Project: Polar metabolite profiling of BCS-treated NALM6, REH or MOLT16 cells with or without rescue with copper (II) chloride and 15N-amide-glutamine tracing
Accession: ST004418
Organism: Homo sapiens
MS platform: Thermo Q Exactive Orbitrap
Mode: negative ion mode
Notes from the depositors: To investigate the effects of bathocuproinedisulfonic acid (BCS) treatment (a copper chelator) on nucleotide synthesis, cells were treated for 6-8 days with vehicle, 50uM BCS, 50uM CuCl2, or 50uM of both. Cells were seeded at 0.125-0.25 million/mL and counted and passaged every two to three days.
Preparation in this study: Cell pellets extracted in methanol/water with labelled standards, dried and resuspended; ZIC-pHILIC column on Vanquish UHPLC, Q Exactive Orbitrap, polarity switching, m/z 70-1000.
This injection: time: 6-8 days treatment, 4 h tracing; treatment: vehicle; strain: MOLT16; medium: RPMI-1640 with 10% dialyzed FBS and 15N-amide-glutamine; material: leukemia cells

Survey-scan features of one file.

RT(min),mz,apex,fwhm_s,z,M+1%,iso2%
12.01,210.973,1.1e6,16,-,-,-
12.01,200.966,5.4e5,16,-,-,-
12.01,265.021,4.2e5,11,-,-,-
12.01,273.007,4.0e5,11,1,11,-
12.01,287.954,3.2e5,14,-,-,-
12.01,432.986,1.9e5,13,-,-,-
12.01,203.021,1.9e5,17,-,-,-
12.03,261.073,1.6e5,12,-,-,-
12.04,128.001,1.3e6,21,-,-,-
12.04,288.950,1.1e6,17,-,-,-
12.04,113.026,1.9e5,39,-,-,-
12.04,137.037,1.7e5,419,-,-,-
12.06,312.943,1.6e5,13,-,-,-
12.06,270.940,2.3e5,17,-,-,-
12.06,187.026,2.0e5,12,-,-,-
12.06,473.070,1.7e5,30,-,-,-
12.09,366.927,1.5e5,15,1,30,-
12.09,269.015,1.5e5,29,-,-,-
12.11,270.992,1.6e5,18,-,-,-
12.11,611.113,1.5e5,17,-,-,-
12.13,320.063,1.1e6,17,1,11,-
12.14,124.000,1.3e6,83,-,-,-
12.14,235.010,9.7e5,12,1,7,-
12.14,390.983,5.1e5,37,-,-,-
12.14,142.016,4.0e5,20,-,-,-
12.14,156.014,2.4e5,468,-,-,-
12.14,118.944,2.3e5,15,-,-,-
12.14,594.927,2.3e5,13,1,35,27
12.16,96.960,1.7e6,14,-,-,-
12.16,272.042,2.5e5,16,1,17,-
12.16,197.978,1.9e5,20,-,-,-
12.16,78.959,1.7e5,12,-,-,-
12.18,442.018,2.1e5,20,-,-,-
12.19,251.963,8.5e5,15,-,-,-
12.19,231.016,3.9e5,15,-,-,-
12.19,506.929,2.9e5,15,1,20,-
12.21,504.931,1.3e6,15,-,-,-
12.21,402.996,3.3e5,17,-,-,-
12.21,483.960,8.2e5,15,1,22,7
12.21,186.006,7.2e5,18,-,-,-
12.21,76.970,5.9e5,450,-,-,-
12.21,392.905,2.2e5,14,1,9,-
12.21,174.042,2.1e5,17,-,-,-
12.24,505.930,4.6e5,16,-,-,-
12.24,318.047,3.2e5,14,-,-,-
12.24,103.004,2.7e5,63,-,-,-
12.24,252.462,2.6e5,14,-,-,-
12.24,177.005,1.5e5,21,-,-,-
12.26,365.037,3.5e5,17,1,17,-
12.26,124.018,1.3e6,8,1,7,-
12.26,133.016,1.3e6,40,-,-,-
12.26,316.032,2.4e5,13,1,17,-
12.26,351.058,1.7e5,41,-,-,-
12.29,198.005,2.2e6,45,-,-,-
12.29,216.016,2.0e6,15,1,8,-
12.29,123.011,7.9e5,15,-,-,-
12.29,125.026,6.3e5,17,-,-,-
12.29,391.034,2.2e5,32,-,-,-
12.31,87.009,7.0e5,21,-,-,-
12.31,244.047,4.3e5,13,1,14,-
12.31,305.063,2.6e5,15,-,-,-
12.36,338.990,1.2e6,23,1,8,3
12.36,111.010,1.4e6,48,-,-,-
12.36,128.001,9.6e5,30,-,-,-
12.39,163.026,2.5e6,17,1,6,-
12.39,101.025,7.6e5,33,-,-,-
12.39,310.989,6.0e5,15,-,-,-
12.39,426.071,2.5e5,29,-,-,-
12.39,604.072,1.8e5,12,1,23,-
12.39,361.053,1.8e5,12,1,20,-
12.39,309.993,1.7e5,12,-,-,-
12.39,294.994,1.6e5,17,-,-,-
12.46,388.967,2.9e5,16,-,-,-
12.46,333.047,2.0e5,34,-,-,-
12.46,277.057,1.7e5,16,-,-,-
12.49,503.947,3.8e5,15,1,36,-
12.49,108.005,2.6e5,30,-,-,-
12.49,201.042,2.2e5,15,-,-,-
12.51,481.978,1.1e6,19,1,22,-
12.51,251.471,6.3e5,14,2,27,-
12.51,477.101,2.7e5,17,-,-,-
12.51,449.059,1.9e5,17,-,-,-
12.53,382.064,5.6e5,16,-,-,-
12.53,421.064,3.2e5,17,1,18,-
12.54,363.039,4.2e5,22,-,-,-
12.54,219.016,1.7e5,17,-,-,-
12.56,337.042,3.9e5,30,-,-,-
12.56,274.058,3.2e5,15,-,-,-
12.56,115.042,1.8e5,433,-,-,-
12.56,336.067,1.5e5,64,-,-,-
12.59,247.010,5.2e5,14,-,-,-
12.59,265.021,3.6e5,3,-,-,-
12.59,367.052,2.5e5,11,-,-,-
12.59,393.049,1.7e5,4,-,-,-
12.59,202.037,1.6e5,18,-,-,-
12.61,381.049,1.3e6,13,1,12,4
12.61,380.053,3.2e5,13,-,-,-
12.62,110.993,1.6e6,8,-,-,-
12.62,121.031,3.8e5,376,-,-,-
12.62,360.058,3.0e5,15,1,13,-
12.62,153.991,2.8e5,6,-,-,-
12.62,166.016,2.3e5,29,-,-,-
12.62,291.037,1.8e5,19,-,-,-
12.62,246.026,1.6e5,14,-,-,-
12.62,143.000,1.5e5,21,-,-,-
12.64,184.027,2.2e5,15,-,-,-
12.64,201.983,2.0e5,155,-,-,-
12.64,431.048,1.5e5,21,-,-,-
12.66,359.027,2.5e5,17,-,-,-
12.67,135.032,1.7e6,18,-,-,-
12.67,197.977,1.6e6,11,-,-,-
12.67,108.005,1.2e6,8,-,-,-
12.67,197.974,5.4e5,15,-,-,-
12.67,153.991,4.0e5,6,-,-,-
12.67,390.069,3.7e5,16,1,19,-
12.67,140.037,3.5e5,14,-,-,-
12.67,197.972,2.5e5,11,-,-,-
12.67,352.053,1.8e5,17,-,-,-
12.69,319.031,6.8e5,18,1,16,-
12.69,199.009,1.9e5,48,-,-,-
12.69,452.106,1.6e5,28,-,-,-
12.72,197.995,1.7e6,15,-,-,-
12.72,219.969,1.1e6,20,-,-,-
12.72,197.916,8.7e5,8,-,-,-
12.72,168.985,6.8e5,20,-,-,-
12.72,107.993,5.8e5,17,-,-,-
12.72,98.490,5.3e5,18,-,-,-
12.72,154.004,4.2e5,15,-,-,-
12.72,165.021,3.0e5,471,-,-,-
12.72,166.056,2.8e5,408,-,-,-
12.72,125.008,2.4e5,15,-,-,-
12.72,330.047,2.3e5,15,-,-,-
12.72,440.946,2.0e5,14,1,9,-
12.72,115.078,1.7e5,427,-,-,-
12.72,96.004,1.5e5,12,-,-,-
12.74,198.988,1.4e6,6,-,-,-
12.74,151.995,1.1e6,11,-,-,-
12.74,135.988,8.7e5,17,-,-,-
12.74,136.996,8.0e5,17,-,-,-
12.74,138.988,8.0e5,17,-,-,-
12.74,139.995,3.0e5,15,-,-,-
12.74,259.962,2.3e5,17,-,-,-
12.74,167.990,1.9e5,14,-,-,-
12.74,215.978,1.9e5,15,-,-,-
12.74,286.920,1.6e5,21,-,-,-
12.77,197.978,1.9e6,14,-,-,-
12.77,197.980,1.6e6,12,-,-,-
12.77,418.963,8.5e5,11,1,14,-
12.77,339.057,3.5e5,15,1,21,-
12.77,197.966,2.5e5,8,-,-,-
12.77,331.032,2.2e5,6,-,-,-
12.77,259.046,2.1e5,15,-,-,-
12.77,458.904,2.1e5,38,-,-,-
12.77,111.996,2.0e5,14,-,-,-
12.77,169.016,1.7e5,33,-,-,-
12.77,131.000,1.6e5,36,-,-,-
12.77,372.058,1.5e5,12,1,34,-
12.79,461.058,1.2e6,14,1,14,-
12.79,169.993,9.9e5,55,-,-,-
12.79,197.913,8.3e5,11,-,-,-
12.79,198.000,6.1e5,14,-,-,-
12.79,153.947,2.4e5,18,-,-,-
12.79,112.990,1.7e5,15,-,-,-
12.79,197.957,1.6e5,8,-,-,-
12.79,235.943,1.4e5,14,-,-,-
12.82,349.042,2.8e5,14,1,17,-
12.82,378.049,2.7e5,23,-,-,-
12.82,287.042,2.0e5,12,-,-,-
12.82,164.019,1.9e5,18,-,-,-
12.82,226.019,1.6e5,25,-,-,-
12.84,153.992,2.8e5,9,-,-,-
12.84,251.042,2.3e5,14,-,-,-
12.84,171.141,2.0e5,140,-,-,-
12.84,198.016,1.8e5,6,-,-,-
12.84,85.030,1.8e5,87,-,-,-
12.84,267.073,1.4e5,17,-,-,-
12.87,236.998,3.0e5,21,-,-,-
12.89,337.960,2.4e5,12,-,-,-
12.89,172.027,4.9e5,49,-,-,-
12.92,375.069,1.6e5,22,-,-,-
12.94,117.021,4.9e5,9,-,-,-
12.97,134.995,2.7e5,20,-,-,-
12.99,116.989,1.5e5,18,-,-,-
13.02,427.054,4.2e5,18,1,16,-
13.02,116.980,1.5e5,8,-,-,-
13.04,256.956,1.3e6,20,1,7,2
13.04,135.032,1.2e6,8,-,-,-
13.04,138.966,6.3e5,24,-,-,-
13.04,116.001,1.8e5,47,-,-,-
13.07,87.009,6.4e5,11,-,-,-
13.10,337.042,8.6e5,14,1,12,3
13.10,117.021,4.1e5,5,-,-,-
13.10,116.980,1.6e5,6,-,-,-
13.12,118.989,2.5e5,24,-,-,-
13.17,271.473,4.6e5,15,-,-,-
13.17,178.959,2.0e5,29,-,-,-
13.19,521.985,1.2e6,17,1,16,-
13.19,543.953,9.1e5,18,1,32,16
13.19,579.029,1.5e5,13,1,21,-
13.20,117.021,4.4e5,6,-,-,-
